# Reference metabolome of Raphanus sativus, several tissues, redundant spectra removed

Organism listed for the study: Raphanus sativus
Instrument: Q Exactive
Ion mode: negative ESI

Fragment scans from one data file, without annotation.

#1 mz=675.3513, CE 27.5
mass | abundance
:-: | :-:
57.9757 | 31
59.0138 | 100
61.9884 | 34
78.9591 | 22
114.8607 | 9
152.9951 | 23
211.0756 | 16
277.2182 | 13
291.2001 | 12
381.1384 | 13

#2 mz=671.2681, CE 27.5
mass | abundance
:-: | :-:
61.9884 | 15
78.9592 | 23
152.9957 | 15
255.2328 | 19
547.6487 | 8
671.2664 | 100

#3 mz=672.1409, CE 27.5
mass | abundance
:-: | :-:
61.9884 | 7
115.0038 | 2
133.0143 | 4
151.0036 | 4
243.0295 | 2
255.0297 | 3
271.0247 | 31
272.0288 | 2
299.0197 | 70
300.0252 | 9
301.0355 | 33
302.0385 | 3
446.0851 | 23
447.0920 | 12
463.0872 | 5
609.1459 | 100
610.1504 | 12

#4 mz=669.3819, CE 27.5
mass | abundance
:-: | :-:
61.9883 | 100

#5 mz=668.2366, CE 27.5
mass | abundance
:-: | :-:
61.9883 | 100

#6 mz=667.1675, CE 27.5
mass | abundance
:-: | :-:
59.0138 | 100
61.9883 | 2
78.9590 | 4
152.9956 | 4

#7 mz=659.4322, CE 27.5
mass | abundance
:-: | :-:
59.0138 | 100
78.9591 | 5
152.9961 | 2

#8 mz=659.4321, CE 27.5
mass | abundance
:-: | :-:
59.0138 | 100
61.9885 | 3
78.9592 | 2

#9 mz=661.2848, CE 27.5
mass | abundance
:-: | :-:
59.0139 | 31
60.0173 | 2
61.9884 | 100
78.9591 | 5
152.9961 | 3
209.1186 | 2
279.2329 | 2

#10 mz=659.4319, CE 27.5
mass | abundance
:-: | :-:
59.0138 | 100

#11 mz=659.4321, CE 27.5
mass | abundance
:-: | :-:
59.0138 | 100
61.9884 | 4
78.9592 | 3

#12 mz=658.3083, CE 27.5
mass | abundance
:-: | :-:
61.9883 | 100

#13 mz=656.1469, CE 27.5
mass | abundance
:-: | :-:
61.9884 | 21
151.0036 | 3
243.0304 | 2
255.0300 | 3
271.0250 | 31
272.0295 | 2
283.0252 | 2
299.0198 | 55
300.0253 | 9
301.0354 | 43
302.0383 | 4
446.0851 | 18
447.0924 | 15
593.1512 | 100
594.1553 | 13

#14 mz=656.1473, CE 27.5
mass | abundance
:-: | :-:
61.9883 | 100
255.0300 | 5
283.0250 | 15
284.0314 | 3
285.0404 | 7
430.0899 | 4
447.0938 | 9
593.1514 | 18
594.1562 | 3

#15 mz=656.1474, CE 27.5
mass | abundance
:-: | :-:
61.9883 | 100
255.0301 | 8
283.0248 | 20
284.0316 | 3
285.0406 | 14
430.0906 | 5
431.0983 | 5
447.0930 | 5
593.1511 | 26
594.1539 | 3

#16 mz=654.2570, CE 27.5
mass | abundance
:-: | :-:
61.9883 | 100
71.5969 | 2
87.2554 | 2
100.1601 | 2
188.3558 | 2
235.0264 | 3
513.0869 | 3

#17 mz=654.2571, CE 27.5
mass | abundance
:-: | :-:
61.9883 | 100
78.9593 | 2

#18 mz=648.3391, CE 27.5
mass | abundance
:-: | :-:
59.0138 | 4
61.9883 | 100
78.9589 | 6
152.9959 | 4

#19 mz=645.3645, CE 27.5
mass | abundance
:-: | :-:
59.0138 | 100
61.9884 | 5
148.0531 | 18
163.0765 | 19
277.2178 | 3

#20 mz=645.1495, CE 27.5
mass | abundance
:-: | :-:
71.0139 | 36
75.0709 | 29
85.0294 | 61
107.9381 | 31
115.0038 | 100
116.0506 | 35
128.0358 | 32
130.0872 | 35
133.0145 | 73
143.0463 | 33
175.0237 | 73
280.0282 | 32
285.0403 | 52
330.8821 | 35
340.2244 | 75
401.8105 | 31
437.9547 | 33
441.2571 | 35
562.8522 | 38
575.1910 | 38
610.9272 | 32

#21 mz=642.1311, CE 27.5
mass | abundance
:-: | :-:
61.9884 | 12
69.8972 | 2
151.0041 | 3
243.0300 | 2
255.0292 | 3
271.0249 | 32
272.0282 | 2
299.0199 | 72
300.0250 | 8
301.0354 | 17
433.0782 | 4
446.0856 | 31
447.0920 | 8
579.1359 | 100
580.1389 | 10

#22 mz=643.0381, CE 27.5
mass | abundance
:-: | :-:
59.0138 | 98
61.9884 | 4
157.0356 | 4
159.0152 | 3
174.9925 | 22
176.9811 | 4
201.0257 | 63
202.0270 | 5
217.0031 | 100
218.0065 | 3
343.0371 | 16
344.0407 | 2
359.0148 | 83
360.0174 | 7
501.0276 | 5

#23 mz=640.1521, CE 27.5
mass | abundance
:-: | :-:
61.9883 | 100
255.0297 | 2
283.0250 | 6
285.0406 | 8
431.0984 | 4
577.1568 | 10

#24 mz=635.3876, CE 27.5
mass | abundance
:-: | :-:
59.0138 | 3
61.9883 | 9
63.9471 | 3
74.9910 | 16
78.9591 | 92
96.9698 | 7
131.1384 | 3
152.9960 | 100
153.0296 | 3
176.0211 | 40
177.0237 | 8
178.0169 | 4
201.1136 | 10
209.1180 | 25
227.1295 | 4
258.1726 | 3
277.2172 | 23
278.2201 | 12
279.2325 | 6
280.2369 | 4
363.1219 | 6
381.1312 | 39
390.0265 | 3
393.0958 | 3
399.1423 | 50
436.1210 | 4
617.3466 | 5

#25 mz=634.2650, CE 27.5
mass | abundance
:-: | :-:
61.9883 | 4
74.9910 | 29
78.9591 | 18
128.0179 | 2
152.9958 | 15
176.0209 | 100
177.0239 | 3
201.1128 | 2
209.1179 | 3
277.2172 | 56
278.2207 | 5
279.2328 | 43
280.2352 | 2
381.1312 | 4
399.1425 | 5

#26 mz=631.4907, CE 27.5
mass | abundance
:-: | :-:
61.9883 | 100

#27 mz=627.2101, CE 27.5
mass | abundance
:-: | :-:
437.1287 | 1
438.1350 | 1
451.1462 | 1
452.1497 | 4
465.1620 | 1
479.1746 | 1
481.1504 | 9
482.1553 | 1
493.1566 | 1
495.1680 | 16
496.1724 | 3
508.1787 | 2
509.1830 | 1
512.1343 | 1
523.1644 | 1
526.1513 | 1
535.1631 | 2
536.1691 | 2
540.1632 | 3
551.1943 | 40
552.1970 | 6
554.1760 | 1
555.1875 | 1
572.1553 | 3
586.1685 | 2
595.1838 | 10
596.1880 | 2
627.2089 | 100

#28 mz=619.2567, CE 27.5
mass | abundance
:-: | :-:
61.9884 | 12
78.9591 | 12
152.9959 | 9
232.7679 | 2
255.2326 | 6
365.1396 | 2
383.1444 | 4
415.1614 | 2
416.1638 | 10
430.1829 | 3
431.1869 | 2
444.1535 | 2
459.1827 | 100
460.1873 | 9
473.1972 | 15
474.2055 | 6
501.1913 | 3
503.1745 | 2
517.1937 | 3
518.1964 | 45
519.1985 | 4
532.2107 | 6
533.2193 | 81
534.2241 | 9
587.2302 | 6
619.2571 | 64

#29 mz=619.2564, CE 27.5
mass | abundance
:-: | :-:
61.9883 | 7
401.1388 | 2
415.1553 | 4
416.1626 | 13
430.1797 | 3
444.1571 | 2
459.1828 | 98
460.1870 | 11
473.1972 | 15
474.2030 | 6
503.1740 | 3
518.1155 | 2
518.1957 | 49
519.1996 | 6
532.2104 | 9
533.2198 | 100
534.2224 | 13
587.2303 | 9
619.2557 | 77

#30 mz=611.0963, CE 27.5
mass | abundance
:-: | :-:
61.9883 | 62
78.9592 | 100
152.9960 | 76
163.1972 | 53
462.9013 | 61
